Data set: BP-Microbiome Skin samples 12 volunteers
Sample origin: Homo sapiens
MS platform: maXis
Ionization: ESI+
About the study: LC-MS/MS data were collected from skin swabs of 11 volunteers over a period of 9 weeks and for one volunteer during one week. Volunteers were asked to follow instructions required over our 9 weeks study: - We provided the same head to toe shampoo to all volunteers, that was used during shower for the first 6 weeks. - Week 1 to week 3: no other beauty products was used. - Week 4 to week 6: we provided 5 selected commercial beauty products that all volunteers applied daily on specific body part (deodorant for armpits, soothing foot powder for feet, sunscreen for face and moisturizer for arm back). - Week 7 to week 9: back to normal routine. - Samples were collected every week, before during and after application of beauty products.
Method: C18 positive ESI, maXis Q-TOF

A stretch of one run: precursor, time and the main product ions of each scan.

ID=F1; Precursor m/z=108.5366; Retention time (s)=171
86.0052=100%
98.0137=100%
98.1003=25%

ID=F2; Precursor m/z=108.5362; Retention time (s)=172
87.0048=100%
96.0068=29%
98.0118=25%
89.9673=20%

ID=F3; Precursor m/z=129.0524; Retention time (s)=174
111.9714=100%
87.0573=99%
127.0147=73%
113.9618=68%

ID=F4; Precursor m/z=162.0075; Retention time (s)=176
143.9956=100%
88.0748=72%
127.0976=72%
91.0548=70%
162.0075=67%
97.0420=66%
117.0490=66%
107.0477=64%
115.1341=57%
120.9720=53%
133.9721=49%
125.9862=45%
115.9611=43%
145.8295=36%

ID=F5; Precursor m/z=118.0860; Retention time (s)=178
118.0854=100%
98.9567=20%

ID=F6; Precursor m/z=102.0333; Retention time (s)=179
88.0230=100%
79.0192=37%
84.0454=26%
92.0476=25%
94.0437=25%

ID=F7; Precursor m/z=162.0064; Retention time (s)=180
107.0496=100%
146.0262=47%
125.9897=43%
98.0117=43%
143.9935=39%
101.0860=34%
106.0912=32%
135.0902=31%
91.0530=30%
89.9446=29%
119.0467=29%
135.0417=25%
138.0312=19%
162.0034=19%
144.9927=14%

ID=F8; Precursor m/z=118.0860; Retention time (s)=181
118.0840=100%
100.0275=10%

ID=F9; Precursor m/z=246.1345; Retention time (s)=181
172.0967=100%
186.1122=99%
83.0196=88%
103.0643=46%
87.0387=43%
131.0430=43%
229.2132=43%
213.0110=38%
210.1570=31%
162.9935=30%

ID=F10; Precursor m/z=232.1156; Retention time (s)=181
172.0971=100%
197.0146=53%
82.0239=50%
113.9681=48%
87.0470=47%
213.9753=45%
172.1226=38%
97.0694=37%
208.9742=27%
190.0923=14%
198.8913=4%

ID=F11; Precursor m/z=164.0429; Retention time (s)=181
85.9626=100%
107.0477=84%
139.9839=84%
140.0284=70%
164.0391=58%
127.0908=54%
136.0462=42%
87.0572=39%
149.0834=38%
164.0461=18%

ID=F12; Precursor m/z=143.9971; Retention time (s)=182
88.0114=100%
79.0165=84%
100.0335=79%
125.9861=66%
91.0263=64%
121.9634=55%
128.9465=52%
103.9522=51%
125.9616=42%

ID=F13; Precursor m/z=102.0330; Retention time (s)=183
99.5310=100%
90.5300=66%
84.9599=62%
88.0206=33%
97.5262=32%
88.5231=27%

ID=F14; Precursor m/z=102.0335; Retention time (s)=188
88.0231=100%
79.0153=80%
97.0274=57%
91.0254=48%
100.0334=40%
84.9628=32%

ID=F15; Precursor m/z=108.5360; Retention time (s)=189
98.5132=100%
95.0082=47%
89.9597=32%

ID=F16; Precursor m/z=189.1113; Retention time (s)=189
189.1095=100%
125.0938=51%
171.1020=40%
124.9773=37%
137.0544=36%
130.0837=29%
146.9888=26%
97.0992=25%
87.0424=24%
149.9609=24%
136.0833=24%
158.0520=23%
167.9466=23%
111.0791=21%
116.9650=20%
107.0846=19%
171.1277=19%
172.9477=19%
143.9939=16%
135.0741=14%

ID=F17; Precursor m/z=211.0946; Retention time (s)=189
211.0915=100%
130.0854=70%
195.1222=59%
82.0239=53%
97.9901=45%
195.1467=44%
208.1387=42%
156.9393=40%
175.0955=40%
152.9898=39%
133.0830=37%
158.9956=35%
193.1440=35%
152.0716=35%
173.9924=34%
151.0510=31%

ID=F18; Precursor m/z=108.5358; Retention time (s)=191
87.0034=100%
98.0138=50%
97.9878=41%
96.0068=34%
105.0150=34%
99.0794=17%
97.0067=8%

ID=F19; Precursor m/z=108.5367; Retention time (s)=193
98.5110=100%
97.0254=32%
90.9496=25%
89.5059=21%
108.5336=21%
90.9960=9%
99.2516=8%
89.5247=7%
99.3150=7%
98.6860=5%

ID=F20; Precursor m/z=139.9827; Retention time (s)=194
139.9797=100%
111.0834=63%
82.0275=53%
99.9579=52%
116.9628=52%
120.9785=49%
129.0368=45%
117.9626=36%
121.0463=35%
102.9675=34%
98.9548=23%

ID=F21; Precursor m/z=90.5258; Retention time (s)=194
88.0223=100%
79.0165=51%
87.0053=42%
79.0624=7%

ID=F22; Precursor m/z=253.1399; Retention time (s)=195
172.0965=100%
213.0110=66%
194.1067=59%
202.0974=59%
172.1226=51%
176.9602=51%
140.9780=50%
98.9884=48%
123.1131=48%
145.9927=48%
76.9259=46%
194.9468=44%
236.0900=44%
152.9702=43%
180.1265=36%
226.0729=35%
193.9323=30%

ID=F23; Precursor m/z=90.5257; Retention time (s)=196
88.0207=100%
87.7728=56%
88.5250=52%

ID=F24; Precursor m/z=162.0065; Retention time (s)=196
119.0511=100%
143.9940=63%
138.9812=46%
125.9831=42%
135.0764=38%
149.1878=32%
160.0100=25%
125.0596=23%
151.0804=12%

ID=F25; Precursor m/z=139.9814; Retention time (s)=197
139.9825=100%
106.0360=19%
102.9675=17%
121.9710=15%
129.0322=15%
88.0244=15%
121.0266=15%
97.0635=15%
84.9601=14%
110.0403=13%
115.9696=12%
116.9681=12%
131.9708=11%
117.9691=11%
82.0221=4%

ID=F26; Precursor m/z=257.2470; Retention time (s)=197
257.2432=100%
103.0738=21%
159.1437=20%
99.0834=20%
89.0622=19%
240.9995=19%
239.1469=17%
133.0831=16%
181.1178=16%
210.0764=13%
119.0967=13%
223.1414=12%
117.0941=11%
181.0804=10%
189.0278=8%

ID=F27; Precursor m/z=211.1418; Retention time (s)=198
195.1191=100%
193.9573=84%
133.0831=72%
158.0247=52%
205.0815=52%
87.0591=27%
194.0293=21%

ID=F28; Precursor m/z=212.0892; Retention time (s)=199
212.0868=100%
139.1500=44%
130.0867=43%
183.1594=43%
95.0877=41%
206.9818=38%
122.1006=36%
179.0981=36%
103.9218=35%
193.1193=33%
117.0963=31%
195.1218=30%
194.9469=29%
170.0944=29%
107.0805=28%
152.9334=12%

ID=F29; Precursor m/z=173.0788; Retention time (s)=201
173.0789=100%
161.0803=52%
87.0442=51%
91.0642=49%
142.9796=45%
155.1026=41%
142.0374=40%
157.0913=40%
95.0819=39%
113.9660=35%
156.1062=33%
109.1018=32%
100.9562=30%
131.9297=28%
114.0891=24%

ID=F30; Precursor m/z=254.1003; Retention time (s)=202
254.0993=100%
172.0941=83%
195.1162=33%
125.1330=26%
240.9315=26%
234.9490=24%
195.0912=23%
246.3087=21%
173.0968=20%
190.0375=20%
219.1239=20%
196.9839=19%
247.9462=19%
177.1666=19%
243.1738=19%
176.0306=18%
221.2419=17%
143.1055=16%
213.0064=16%
236.9981=15%

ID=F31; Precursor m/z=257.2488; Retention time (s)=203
84.0874=100%
85.0967=100%
252.1300=97%
149.1295=91%
235.0983=82%
239.1467=82%
157.1187=79%

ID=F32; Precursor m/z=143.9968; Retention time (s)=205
121.9638=100%
97.0321=61%
124.9351=44%
142.0729=43%
143.9987=37%
97.0987=36%
127.0751=35%
121.9819=33%
84.9464=30%
103.9522=28%

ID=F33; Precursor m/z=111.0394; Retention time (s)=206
88.0239=100%
87.0046=61%
91.0244=60%
97.0276=50%
100.0355=43%
111.0415=33%
79.0165=11%

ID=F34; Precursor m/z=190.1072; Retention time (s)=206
130.0862=100%
137.9659=57%
149.9489=48%
172.1044=47%
106.0647=44%
105.0659=42%
105.9623=38%
167.9596=36%
171.9897=36%
154.9410=31%
132.1307=21%
101.0541=20%

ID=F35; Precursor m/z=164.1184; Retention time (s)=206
89.0345=100%
147.0660=98%
164.1224=82%
119.0490=75%
149.0810=71%
97.0302=70%
101.0561=38%

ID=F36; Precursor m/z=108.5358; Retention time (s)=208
98.5130=100%
87.0035=40%
99.5311=31%
108.5337=22%
88.5101=18%
87.0165=8%
99.2933=6%

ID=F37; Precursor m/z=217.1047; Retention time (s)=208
217.1066=100%
193.0337=49%
97.9882=45%
174.9563=45%
181.1205=45%
158.0847=40%
80.9437=34%
201.1040=27%
181.1526=26%
203.0340=17%
199.1186=15%
214.1267=11%

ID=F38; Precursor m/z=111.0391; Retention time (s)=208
88.0264=100%
79.0175=83%
87.0044=77%
96.0068=49%
97.0279=45%
99.0117=39%
108.0207=39%
107.0559=38%
99.0794=18%
97.0439=14%
100.0315=14%
98.9192=12%

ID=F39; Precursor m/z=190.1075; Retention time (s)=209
130.0843=100%
135.0742=56%
149.0835=52%
131.0794=51%
83.8779=50%
170.0322=49%
131.1045=47%
125.0990=46%
172.9707=45%
149.9391=36%
131.9549=34%
173.9401=30%
173.0917=27%
187.8270=10%

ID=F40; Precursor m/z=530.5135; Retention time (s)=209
519.0097=100%
480.1219=54%
400.8668=50%
453.8720=49%
530.5089=47%
228.0590=44%
357.9681=44%
259.9487=43%
527.3907=42%
512.1630=40%
236.1451=37%
295.1424=37%
220.9493=35%
314.1298=34%
509.9968=34%
469.3240=33%
319.1245=33%
339.0504=33%
341.2318=33%
242.0221=31%
389.2661=31%
272.9174=29%

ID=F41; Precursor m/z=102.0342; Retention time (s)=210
97.0286=100%
88.0223=80%
79.0165=33%

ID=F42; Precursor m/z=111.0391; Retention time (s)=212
87.0034=100%
88.0244=33%
99.0121=33%
111.0414=32%
96.0087=32%
108.0123=31%
97.0282=26%
102.0316=20%
109.0125=20%
109.0333=15%
108.8942=15%
108.9544=9%

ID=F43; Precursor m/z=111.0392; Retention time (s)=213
79.0167=100%
91.0267=100%
97.0303=89%
99.0138=86%
87.0031=84%
78.0002=83%
105.0150=78%
109.0312=78%
100.0315=76%
101.0500=74%
88.0220=64%
96.0107=58%
89.0288=25%

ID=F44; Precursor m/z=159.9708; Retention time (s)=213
89.0607=100%
158.0296=100%
85.0343=98%
159.9672=96%
130.9633=89%
97.9704=85%
113.9639=80%
141.9734=72%
141.9545=20%

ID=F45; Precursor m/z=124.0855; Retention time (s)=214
124.0830=100%
100.0315=88%
87.0461=64%
91.0301=52%
115.0274=41%
118.0317=34%

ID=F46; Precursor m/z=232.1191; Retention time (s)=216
172.0973=100%
87.0423=84%
101.0960=59%
130.0889=52%
173.0941=44%
197.0480=42%
172.1278=41%
109.1018=40%
179.1087=37%
82.9483=34%
167.9518=26%

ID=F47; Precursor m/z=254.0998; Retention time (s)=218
254.0992=100%
172.0996=75%
152.0815=53%
93.0708=52%
219.1239=47%
213.0981=41%
80.9472=37%
157.1237=36%
239.0868=36%
250.9824=32%
212.0112=26%
217.1919=25%

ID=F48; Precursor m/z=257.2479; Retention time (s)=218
257.2505=100%
197.7827=81%
240.1484=80%
221.0970=61%
221.9758=55%
111.1148=51%
239.1528=51%
103.0744=50%
174.9325=49%
109.0977=48%
202.1059=46%
142.0753=42%
238.1287=42%
200.1296=40%
222.1743=39%
196.9141=35%
200.7629=12%

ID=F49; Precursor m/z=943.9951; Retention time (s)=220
943.9845=100%
271.0913=19%
784.2578=18%
320.9703=18%
942.3339=18%
746.4507=17%
343.0779=17%
567.8804=17%
844.7318=17%
865.4961=17%
607.6550=15%
339.2115=15%
502.2108=15%
713.7459=15%
337.2044=14%
619.6362=14%
930.2534=14%
868.0010=13%
872.8220=13%
580.6952=12%
700.7460=12%
870.3805=12%

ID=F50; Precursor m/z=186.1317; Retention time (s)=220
163.1142=100%
164.1141=57%
140.9568=48%
127.0919=44%
158.0097=42%
84.9556=36%
139.9461=35%
75.0217=30%
145.1022=29%
130.9725=26%
101.0621=25%
121.0726=24%
143.9988=24%
163.9366=21%
186.1290=21%
181.1200=19%
75.0337=15%

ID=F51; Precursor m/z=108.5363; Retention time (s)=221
87.0036=100%
98.0159=82%
88.0246=72%
104.9398=68%
105.0111=60%
99.1073=35%

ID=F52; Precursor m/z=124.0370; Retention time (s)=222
100.0313=100%
105.9339=96%
91.0251=92%
122.0415=92%
105.0009=87%
89.0215=85%
124.0403=84%
109.0356=82%
107.0684=61%
90.8672=37%

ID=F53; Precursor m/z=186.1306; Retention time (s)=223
163.1127=100%
181.1229=62%
127.0925=24%
123.1134=18%
157.0318=18%
147.1000=18%
182.1261=17%
85.0272=16%
83.0843=15%
143.9990=14%
164.1164=14%
134.9612=14%
180.0148=13%
145.1080=13%
100.0655=12%
181.0351=12%
117.0749=11%
186.1305=11%
99.0598=11%

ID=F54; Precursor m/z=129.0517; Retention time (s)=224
92.9445=100%
114.0235=77%
111.9653=76%
88.0712=27%
100.0297=8%

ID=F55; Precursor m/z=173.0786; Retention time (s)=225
173.0779=100%
95.0510=39%
160.0756=37%
156.0618=31%
131.9276=30%
116.1090=21%
147.0421=17%

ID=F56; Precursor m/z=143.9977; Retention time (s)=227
121.9704=100%
125.9863=59%
131.9961=52%
93.0383=49%
104.0050=42%
84.9575=37%

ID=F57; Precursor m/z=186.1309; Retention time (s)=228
163.1131=100%
181.1288=31%
99.8507=29%
131.0886=26%
93.0383=25%
149.1370=25%
109.1019=23%
174.0136=21%
143.9941=21%
155.0748=21%
164.1098=20%
186.1307=20%
88.0711=19%
95.0917=19%
145.1036=18%
101.0401=17%
165.1147=16%
127.0932=13%
128.0947=10%

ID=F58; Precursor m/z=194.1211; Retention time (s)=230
176.9789=100%
194.1197=87%
163.0393=85%
107.9608=72%
136.0695=38%

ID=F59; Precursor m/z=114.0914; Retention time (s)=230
114.0907=100%
103.0059=5%

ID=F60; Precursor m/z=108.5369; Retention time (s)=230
87.0072=100%
96.0058=92%
97.9430=61%
86.9905=45%
99.0676=30%

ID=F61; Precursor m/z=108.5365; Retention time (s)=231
87.0029=100%
98.0148=72%
90.0635=41%
96.0078=35%
99.0122=31%
99.0636=14%
105.9910=11%
99.8706=11%

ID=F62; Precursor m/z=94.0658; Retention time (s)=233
94.0631=100%
75.9111=43%
81.0278=18%

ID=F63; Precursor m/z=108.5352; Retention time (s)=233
86.0088=100%
97.0283=97%
77.0027=94%
88.0226=88%
97.9922=78%
90.9467=75%
87.0016=68%
106.0361=68%
96.0049=62%
99.0755=39%
